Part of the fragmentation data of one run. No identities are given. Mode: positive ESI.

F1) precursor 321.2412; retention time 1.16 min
# mz | RA
162.9724 | 10000
240.9886 | 4014
180.9829 | 2852
163.9767 | 1504
166.9639 | 851
164.9659 | 840
258.9994 | 778
198.9929 | 768
319.2223 | 757
162.1360 | 747
242.9795 | 674
205.9511 | 591
182.9766 | 519
181.9908 | 508
138.0495 | 498
229.0617 | 498
196.9570 | 477
134.9799 | 467
201.0196 | 467
259.9921 | 457
176.9167 | 446
241.9930 | 446
184.9803 | 436
158.9585 | 425
165.0815 | 425
185.0507 | 405
244.9866 | 280

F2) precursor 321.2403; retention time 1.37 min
# mz | RA
162.9730 | 10000
240.9874 | 8325
180.9836 | 3601
242.9800 | 2074
244.9777 | 1389
241.9858 | 1116
164.9774 | 737
279.2282 | 716
167.0023 | 706
258.9958 | 590
289.8737 | 569
121.0939 | 537
122.1651 | 526
243.9786 | 516
163.9813 | 505
166.9627 | 505
198.9921 | 495
149.9604 | 484
153.9595 | 484
181.9819 | 474
229.8394 | 474
136.9758 | 463
319.1970 | 463
243.1215 | 453
276.9411 | 453
243.0749 | 442
147.9491 | 432
134.9822 | 421
258.9372 | 421
60.9274 | 410
121.1377 | 410
159.1291 | 410
207.0980 | 410
321.2362 | 410
129.0866 | 400
264.8767 | 400

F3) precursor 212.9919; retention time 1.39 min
# mz | RA
146.0062 | 10000
137.0000 | 4590
176.0062 | 4502
106.9988 | 3633
116.0041 | 3196
135.0522 | 1729
134.9782 | 1517
125.9849 | 1306
101.0014 | 1070
133.9759 | 709
146.9960 | 709
152.9881 | 696
136.0759 | 647
116.9726 | 634
145.9009 | 634
45.0483 | 622
137.9969 | 622
194.1091 | 622
211.1570 | 622
182.9987 | 609
196.9123 | 609
127.9653 | 597
208.9209 | 597
137.0621 | 572
156.9698 | 572
203.9679 | 572
137.1320 | 560
107.9967 | 547
165.8342 | 547
97.9949 | 473
103.0229 | 473
134.9427 | 473
167.0101 | 473
184.9261 | 473
194.9093 | 473
212.9940 | 460

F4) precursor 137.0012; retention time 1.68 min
# mz | RA
116.0053 | 10000
106.9996 | 8940
97.9926 | 5225
100.0060 | 1450
125.0106 | 1344
134.9387 | 1133
100.9365 | 922
97.1141 | 831
118.0166 | 815
98.9871 | 801
117.0038 | 786
109.0124 | 770
124.0221 | 770
131.0090 | 740
76.9219 | 710
115.9844 | 680
107.9634 | 665
126.0093 | 604
134.9786 | 529

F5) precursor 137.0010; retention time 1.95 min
# mz | RA
116.0034 | 10000
97.9944 | 2092
106.9985 | 1508
125.0139 | 1223
108.9928 | 965
117.0070 | 829
107.9904 | 761
124.9771 | 747
134.9792 | 734
105.9115 | 720
114.9835 | 679
129.0120 | 638
124.0244 | 625
122.1145 | 571
98.0560 | 544
116.9360 | 544

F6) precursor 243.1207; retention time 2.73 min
# mz | RA
243.1206 | 10000
162.9732 | 4983
180.9795 | 1350
225.1118 | 1211
166.9945 | 1019
167.1028 | 1011
152.0318 | 828
201.0730 | 740
211.0578 | 540
139.9783 | 514
168.1126 | 505
163.0317 | 488
138.9652 | 462
165.1043 | 462
199.7712 | 462
177.1336 | 453
193.9073 | 453
227.1106 | 453
186.1296 | 444
215.1487 | 444
217.9457 | 444
144.9671 | 418
185.0965 | 418
212.9966 | 418
223.0110 | 418
165.0557 | 410
116.9660 | 401
182.9817 | 401
166.9722 | 392
205.1234 | 392
106.9751 | 383
134.9728 | 383
135.0399 | 383
181.9838 | 383
196.0333 | 383
222.9278 | 383

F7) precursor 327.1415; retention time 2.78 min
# mz | RA
327.1412 | 10000
181.0467 | 4639
325.1637 | 2365
249.1058 | 2004
249.0722 | 1824
265.1064 | 1802
248.0943 | 1757
325.1147 | 1621
165.0147 | 1396
291.1184 | 1351
171.1012 | 1306
205.0825 | 1306
154.1273 | 1239
301.0778 | 1216
307.1536 | 1216
200.0522 | 1194
226.0499 | 1194
290.3481 | 1194
279.2276 | 1171
285.2746 | 1171
184.0850 | 1149
295.1394 | 1149
303.6870 | 1149
173.0174 | 1126
170.1003 | 1081
269.0617 | 1081
175.0787 | 1058
199.0628 | 1058
313.1593 | 1058
251.2222 | 1036
284.9169 | 1036
159.1339 | 1014
166.0441 | 1014
173.0724 | 991
151.0027 | 946
267.0855 | 946

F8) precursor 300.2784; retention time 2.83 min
# mz | RA
300.2772 | 10000
225.1103 | 1205
263.7310 | 864
163.1307 | 740
221.0789 | 690
257.2494 | 690
221.9511 | 632
298.1298 | 632
239.2336 | 557
281.0699 | 557
124.1085 | 507
189.0436 | 507
143.0872 | 490
199.1021 | 490
282.0785 | 482
215.0435 | 474
148.0555 | 465
194.0652 | 449
291.7642 | 449
280.2363 | 432
240.9887 | 424
193.0573 | 416
210.8727 | 416
248.2656 | 416
205.0862 | 407
234.9852 | 407
220.1136 | 399
239.0249 | 399
162.9711 | 391
223.9469 | 391
297.1259 | 391
235.0492 | 382
240.9568 | 382
61.9758 | 374
249.1194 | 374
285.9290 | 374

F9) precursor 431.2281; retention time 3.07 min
# mz | RA
431.2254 | 10000
386.8510 | 1074
319.1548 | 795
289.1561 | 762
209.1195 | 709
181.0907 | 655
285.1680 | 655
92.0587 | 645
273.0501 | 580
318.1529 | 569
429.1127 | 558
126.0654 | 548
213.0057 | 548
328.0951 | 548
260.1238 | 537
275.0996 | 537
298.9063 | 537
351.1968 | 526
275.0633 | 515
303.1364 | 515
386.1467 | 515
321.2240 | 505
338.1976 | 505
135.0864 | 494
226.1521 | 494
288.1416 | 494
316.1435 | 494
329.2100 | 494
149.0601 | 483
163.0370 | 483
357.1223 | 483
135.0494 | 473
139.0687 | 473
249.9688 | 473
285.0620 | 473
369.1449 | 473

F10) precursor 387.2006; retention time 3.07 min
# mz | RA
387.1997 | 10000
341.1394 | 1489
363.7120 | 1066
249.0947 | 1046
169.0458 | 1006
201.0563 | 1006
351.2229 | 1006
179.0942 | 986
303.1572 | 986
155.0878 | 945
239.1287 | 925
154.9912 | 905
157.0771 | 885
230.9574 | 865
282.9622 | 865
241.1489 | 845
312.1112 | 845
362.1082 | 825
136.9742 | 805
161.0987 | 805
223.1184 | 805
291.0816 | 805
198.0732 | 785
308.9794 | 765
93.0716 | 745
248.9659 | 745
369.2097 | 745
327.0144 | 724
229.1190 | 704
309.1680 | 704
370.4117 | 704
271.1136 | 543

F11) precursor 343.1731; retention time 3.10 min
# mz | RA
343.1727 | 10000
181.0868 | 1489
341.1524 | 1489
189.0713 | 1255
201.0507 | 1255
204.0760 | 1170
195.0400 | 1149
263.0907 | 1149
142.0276 | 1107
269.1145 | 1107
285.0519 | 1085
141.0520 | 1064
188.0383 | 1000
235.1291 | 1000
327.1765 | 1000
185.0941 | 979
205.0724 | 979
58.0736 | 958
249.0193 | 958
263.1274 | 958
284.9377 | 958
218.9344 | 936
267.0369 | 936
267.1271 | 936
323.1758 | 936
341.1248 | 936
269.1569 | 915
241.2262 | 894
303.1512 | 894
187.0978 | 872
197.0772 | 872
220.9475 | 872
158.0665 | 851
231.1004 | 851
234.0347 | 851
240.2310 | 851

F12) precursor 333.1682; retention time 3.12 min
# mz | RA
333.1651 | 10000
179.9618 | 1375
290.9389 | 1216
331.1509 | 1090
258.2780 | 980
275.1325 | 932
181.0840 | 916
147.1116 | 900
290.0095 | 900
294.7673 | 884
237.0862 | 869
305.6747 | 853
306.1064 | 822
119.0178 | 806
215.1109 | 790
228.9593 | 790
253.0968 | 790
288.2023 | 790
119.0852 | 774
122.0882 | 774
149.1037 | 774
176.0573 | 774
313.1770 | 774
321.0241 | 774
133.0583 | 758
255.0860 | 758
128.9737 | 743
189.0192 | 743
321.1561 | 743
107.0555 | 727
213.0811 | 727
235.1381 | 727
255.0478 | 727
257.9745 | 727
294.0945 | 727
331.2156 | 727

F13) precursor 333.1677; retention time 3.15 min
# mz | RA
333.1639 | 10000
315.1615 | 1042
257.9802 | 989
331.1595 | 963
224.0913 | 775
177.0834 | 735
216.0430 | 735
291.1588 | 722
267.1847 | 695
189.0957 | 682
264.0771 | 668
152.1791 | 655
158.0563 | 641
231.0902 | 628
252.1286 | 628
257.9388 | 628
185.1158 | 615
189.0492 | 615
217.0916 | 615
247.0474 | 615
253.1568 | 615
267.0806 | 615
211.1446 | 602
179.9652 | 588
198.0253 | 588
134.9451 | 575
291.1934 | 575
315.1174 | 575
317.2054 | 575
155.0926 | 562
171.0727 | 562
172.0686 | 562
206.0395 | 562
207.0693 | 562
228.0354 | 562
233.0489 | 562

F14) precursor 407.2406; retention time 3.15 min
# mz | RA
407.2397 | 10000
405.2199 | 3833
329.1519 | 1074
333.1725 | 1074
153.0692 | 774
329.1760 | 699
209.0876 | 687
283.1327 | 687
129.0866 | 674
158.0938 | 674
157.0980 | 662
289.1050 | 662
359.1520 | 649
253.1726 | 637
345.1698 | 637
327.1256 | 624
133.0605 | 612
161.0025 | 612
347.0684 | 612
138.0985 | 599
251.0521 | 599
371.2392 | 599
389.2243 | 599
392.2225 | 599
220.1344 | 587
244.2461 | 587
285.1020 | 587
327.2228 | 587
341.1942 | 587
404.2166 | 587
129.0640 | 574
225.0956 | 574
237.1228 | 574
303.1187 | 574
312.9659 | 574
331.1010 | 574

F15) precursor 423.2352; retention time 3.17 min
# mz | RA
423.2340 | 10000
421.2197 | 8188
377.1911 | 2344
263.1252 | 2263
363.1794 | 1637
420.2131 | 1509
347.1795 | 1252
345.1741 | 1236
336.1505 | 1155
205.0920 | 1108
403.2103 | 1108
167.0697 | 1091
405.2290 | 1091
373.8975 | 995
412.4392 | 979
207.1064 | 963
169.9551 | 947
153.0949 | 931
148.1015 | 915
221.1147 | 899
365.1909 | 899
290.1787 | 883
295.0472 | 883
136.0897 | 851
167.1000 | 851
217.1091 | 851
136.0525 | 835
179.0993 | 835
279.7702 | 835
295.1874 | 835
311.1691 | 835
159.1265 | 803
351.2146 | 803
407.2402 | 803
419.2048 | 803
421.1528 | 803

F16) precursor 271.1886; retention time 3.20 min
# mz | RA
271.1875 | 10000
210.0730 | 1383
230.1351 | 992
163.1359 | 810
123.0759 | 782
247.2320 | 698
251.2086 | 684
211.1128 | 670
105.0713 | 656
195.0942 | 643
269.1141 | 643
134.0680 | 629
168.8878 | 629
224.9323 | 629
254.0316 | 629
189.0465 | 615
217.1590 | 615
223.1617 | 615
229.1063 | 615
239.0638 | 601
189.8190 | 587
105.0019 | 573
131.0763 | 559
165.0892 | 559
227.0687 | 559
209.0847 | 545
212.0363 | 545
217.0329 | 545
99.9890 | 531
147.0788 | 531
160.1198 | 531
112.9923 | 517
191.9197 | 517
267.0481 | 517
269.2104 | 517
180.0542 | 503

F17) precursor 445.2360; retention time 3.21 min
# mz | RA
445.2391 | 10000
329.1570 | 1897
145.0989 | 1875
215.1224 | 1810
443.2043 | 1422
303.7497 | 1401
385.2394 | 1379
314.8807 | 1164
317.1699 | 1164
403.6787 | 1164
428.2427 | 1142
312.0686 | 1121
339.9637 | 1099
330.1637 | 1056
376.4497 | 1056
326.9960 | 1035
271.1113 | 1013
343.1897 | 1013
367.0976 | 1013
155.0703 | 991
289.1794 | 991
299.1675 | 970
308.1152 | 970
316.1888 | 970
400.1713 | 970
309.1012 | 948
317.9182 | 948
427.3082 | 948
429.2278 | 948
241.1486 | 927
167.0846 | 905
183.0632 | 905
203.0847 | 905
323.2172 | 905
315.6864 | 884
325.1344 | 884

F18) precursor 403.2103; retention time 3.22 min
# mz | RA
403.2077 | 10000
401.2176 | 2256
401.1906 | 2168
345.1645 | 1232
361.1502 | 1064
221.1218 | 1005
329.1804 | 709
387.1986 | 699
389.2265 | 670
387.2114 | 621
209.1365 | 601
174.0244 | 581
266.1122 | 581
183.0497 | 552
365.3494 | 552
109.0686 | 542
155.9639 | 542
247.1273 | 542
326.0359 | 542
165.0226 | 532
239.1069 | 532
123.0422 | 512
195.0982 | 512
283.9873 | 512
346.1635 | 512
139.0474 | 502
187.1058 | 502
267.1360 | 502
369.2047 | 502
206.0309 | 493
327.1909 | 493
264.1386 | 483
149.0891 | 473
258.0827 | 473
309.9731 | 473
316.0544 | 473

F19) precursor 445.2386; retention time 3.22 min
# mz | RA
445.2391 | 10000
271.1171 | 1903
399.1678 | 1195
359.0050 | 1038
154.0064 | 975
262.0918 | 975
166.0623 | 912
161.0556 | 865
181.0892 | 849
384.1308 | 849
179.1500 | 802
191.0632 | 802
203.0961 | 802
245.0805 | 786
294.0738 | 723
333.1766 | 723
376.1641 | 723
167.0718 | 692
322.9096 | 692
428.2058 | 692
264.1321 | 676
371.1834 | 676
379.1190 | 676
401.1913 | 676
109.0977 | 660
249.0986 | 660
251.1310 | 660
255.8748 | 660
273.1288 | 660
329.1497 | 660
333.1573 | 660
246.0880 | 645
265.0710 | 645
299.1310 | 645
332.1921 | 645
402.8474 | 645

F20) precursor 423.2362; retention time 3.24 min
# mz | RA
423.2334 | 10000
421.2154 | 1394
263.1238 | 580
329.1724 | 477
269.1498 | 424
305.1664 | 387
379.2018 | 382
203.1044 | 378
375.1721 | 341
408.2319 | 341
378.1946 | 337
237.1464 | 333
327.1614 | 333
264.1205 | 316
377.1957 | 316
407.2303 | 316
405.2249 | 308
177.0885 | 296
347.1423 | 296
215.1077 | 280
253.1028 | 255
321.1711 | 255
345.1701 | 255
340.1726 | 247
135.0815 | 243
197.2473 | 238
206.1336 | 238
233.1115 | 238
313.1522 | 234
209.1050 | 230
245.1097 | 230
237.1870 | 226
159.0851 | 222
363.1776 | 222
296.0633 | 218
205.1233 | 214

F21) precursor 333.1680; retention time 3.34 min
# mz | RA
333.1664 | 10000
253.1391 | 2222
331.1503 | 2167
261.1457 | 1550
289.1798 | 1248
291.1172 | 892
117.8439 | 878
331.2241 | 864
257.9779 | 850
279.9371 | 837
231.1783 | 823
201.0902 | 768
193.0964 | 754
247.0975 | 754
303.0083 | 754
221.1168 | 741
277.1369 | 727
197.9694 | 714
244.0319 | 714
225.1787 | 699
242.1544 | 699
121.1422 | 686
179.9641 | 686
138.1361 | 672
255.9707 | 672
262.1501 | 672
178.9504 | 645
261.0749 | 645
264.1648 | 645
217.1153 | 631
315.0824 | 631
257.0800 | 617
160.1024 | 604
257.1151 | 604
147.0766 | 590
177.0224 | 590

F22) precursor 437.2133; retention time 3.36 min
# mz | RA
437.2168 | 10000
195.0967 | 4917
435.2644 | 3569
359.1767 | 3501
215.1022 | 2996
391.1744 | 2727
291.1258 | 2693
434.2616 | 2627
233.1160 | 2491
277.1398 | 2424
363.1808 | 2424
267.1206 | 2290
393.1886 | 2189
331.1357 | 2155
293.1430 | 2020
335.1008 | 2020
378.2015 | 2020
345.0916 | 1986
239.1225 | 1953
307.1538 | 1953
189.0193 | 1919
397.1635 | 1919
434.9499 | 1919
153.9127 | 1886
345.1618 | 1886
217.0801 | 1852
238.0847 | 1852
305.1723 | 1852
361.9377 | 1852
163.0777 | 1818
348.1746 | 1818
276.1338 | 1785
279.1517 | 1785
298.0638 | 1785
330.1279 | 1785
222.1591 | 1750

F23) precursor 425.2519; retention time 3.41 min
# mz | RA
425.2514 | 10000
423.2378 | 6328
422.2220 | 1083
405.2270 | 1019
377.1913 | 983
363.1823 | 969
406.2283 | 911
391.2404 | 818
235.1362 | 782
224.0940 | 653
223.0933 | 638
173.0932 | 624
249.1502 | 567
275.1659 | 560
181.0862 | 552
379.2134 | 524
245.1176 | 516
333.1766 | 502
407.2363 | 502
348.1833 | 466
383.1986 | 459
312.3155 | 445
245.9105 | 430
251.1281 | 430
307.1750 | 430
97.0712 | 416
293.1766 | 416
338.2126 | 416
359.1822 | 416
231.1301 | 402
409.2578 | 402
147.0869 | 395
383.6987 | 395
203.0993 | 387
372.0765 | 387
113.0857 | 380

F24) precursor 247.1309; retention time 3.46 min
# mz | RA
247.1290 | 10000
245.0761 | 1907
205.0866 | 1047
201.0815 | 767
225.0069 | 674
149.0599 | 640
203.0535 | 640
114.0186 | 628
197.0965 | 628
185.1164 | 616
205.1221 | 616
214.1019 | 616
221.0952 | 605
100.0965 | 593
132.0156 | 593
206.0652 | 593
210.1509 | 593
123.0245 | 581
170.9998 | 581
186.1309 | 581
179.0008 | 570
141.0400 | 558
179.0340 | 547
177.0913 | 535
191.1595 | 535
198.9956 | 535
204.0900 | 535
213.0722 | 535
140.1267 | 523
180.0648 | 523
189.0711 | 523
193.0436 | 523
211.0202 | 523
216.1307 | 523
90.9761 | 512
139.1121 | 512

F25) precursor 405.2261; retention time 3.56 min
# mz | RA
405.2241 | 10000
403.2082 | 5229
359.1841 | 2423
387.2118 | 926
360.1898 | 635
230.0840 | 594
351.2476 | 594
363.1806 | 588
347.1848 | 576
246.1132 | 565
345.1660 | 553
305.1753 | 547
287.1606 | 530
319.1477 | 483
205.0879 | 454
245.1138 | 437
329.1726 | 437
246.1756 | 408
388.2162 | 408
371.2192 | 390
319.3717 | 385
196.1449 | 361
161.0952 | 344
259.1264 | 338
326.1476 | 332
401.6941 | 332
123.0842 | 326
245.9696 | 326
285.1504 | 320
342.9136 | 315
352.1112 | 315
193.1766 | 309
327.1578 | 309
335.8809 | 309
221.0836 | 303
232.0930 | 303

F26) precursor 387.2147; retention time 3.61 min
# mz | RA
387.2161 | 10000
385.1970 | 2593
327.9293 | 2090
371.2365 | 1825
308.9748 | 1720
265.1620 | 1693
222.0405 | 1614
308.2204 | 1561
233.1252 | 1534
319.1050 | 1455
198.1068 | 1403
154.0782 | 1376
91.0588 | 1349
246.0757 | 1349
271.1754 | 1349
302.9390 | 1349
309.2520 | 1349
238.1571 | 1323
279.9837 | 1323
248.1376 | 1296
215.1110 | 1270
248.0529 | 1270
265.1102 | 1270
281.2072 | 1270
289.1358 | 1270
349.6804 | 1270
282.8484 | 1243
195.0956 | 1217
233.0765 | 1217
281.0004 | 1217
282.9890 | 1217
188.1311 | 1190
285.1594 | 1190
313.2022 | 1190
347.2054 | 1190
163.1082 | 1164

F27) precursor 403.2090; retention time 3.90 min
# mz | RA
403.2110 | 10000
359.1871 | 2068
267.1334 | 1401
340.0747 | 1060
289.1630 | 957
129.0598 | 940
245.1073 | 940
275.1198 | 940
119.0854 | 923
283.1282 | 923
201.1526 | 906
312.8540 | 906
188.1122 | 889
269.1051 | 889
204.9245 | 872
285.0388 | 872
329.1780 | 854
148.0487 | 803
181.0844 | 803
107.0475 | 786
95.0503 | 769
209.1140 | 752
311.9640 | 752
167.0876 | 718
179.1371 | 718
227.0633 | 718
262.1440 | 718
191.1050 | 701
203.1051 | 701
327.1623 | 701
367.1367 | 701
387.2240 | 701
56.0545 | 684
179.1025 | 684
204.1076 | 684
211.1510 | 684

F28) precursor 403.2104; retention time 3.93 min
# mz | RA
403.2088 | 10000
401.1841 | 2407
359.1822 | 1722
363.1735 | 1125
155.0905 | 1019
345.2139 | 1019
221.1252 | 949
386.1705 | 949
183.0689 | 914
205.0801 | 914
222.0971 | 897
366.6867 | 897
290.9257 | 826
267.1365 | 809
273.2049 | 809
277.1448 | 809
315.0968 | 809
211.1104 | 791
288.1284 | 791
295.1949 | 791
161.0887 | 773
187.1252 | 773
223.1335 | 773
252.1861 | 773
307.1628 | 773
91.0551 | 756
147.9808 | 756
229.1162 | 756
239.1474 | 756
325.1386 | 756
137.0564 | 738
300.0677 | 738
341.1271 | 738
400.2757 | 738
107.0845 | 721
175.0707 | 721

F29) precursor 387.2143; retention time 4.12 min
# mz | RA
387.2145 | 10000
248.9724 | 983
161.0963 | 905
310.9662 | 826
238.9781 | 734
267.9276 | 721
241.1553 | 708
301.2061 | 682
202.1077 | 668
225.9937 | 668
371.2076 | 668
218.0256 | 656
289.2003 | 656
293.1740 | 656
127.0373 | 642
273.2773 | 642
189.0797 | 629
316.0125 | 629
161.0634 | 616
138.9679 | 603
149.0286 | 603
247.1386 | 603
307.9656 | 603
385.2042 | 603
167.0747 | 590
307.1537 | 590
339.1579 | 590
365.1485 | 590
77.0199 | 577
280.8505 | 577
328.0521 | 577
333.8889 | 577
244.1409 | 564
264.1359 | 564
349.1747 | 564
286.2800 | 551

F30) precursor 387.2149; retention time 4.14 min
# mz | RA
387.2137 | 10000
385.1971 | 652
307.1907 | 638
345.1678 | 546
273.1819 | 492
167.0618 | 446
331.2248 | 426
270.0493 | 373
349.6880 | 373
313.2235 | 359
319.2297 | 352
333.2455 | 352
169.0873 | 346
238.9750 | 346
264.8803 | 339
152.0665 | 333
273.2608 | 333
143.0804 | 326
231.1088 | 326
301.1792 | 326
384.0457 | 326
325.1745 | 319
155.0880 | 313
191.9780 | 306
246.9916 | 306
347.1966 | 306
205.0896 | 299
265.0132 | 299
159.0766 | 293
164.1139 | 293
259.0882 | 293
343.1350 | 293
373.2353 | 293
311.1595 | 286
166.0856 | 279
186.1002 | 279

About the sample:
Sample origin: Cyanobacteria
Acquired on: maXis
Preparation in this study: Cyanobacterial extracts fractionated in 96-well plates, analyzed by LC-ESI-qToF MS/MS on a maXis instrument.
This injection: method: LC-ESI-qToF MS/MS, maXis
Dataset: Cyanobacteria
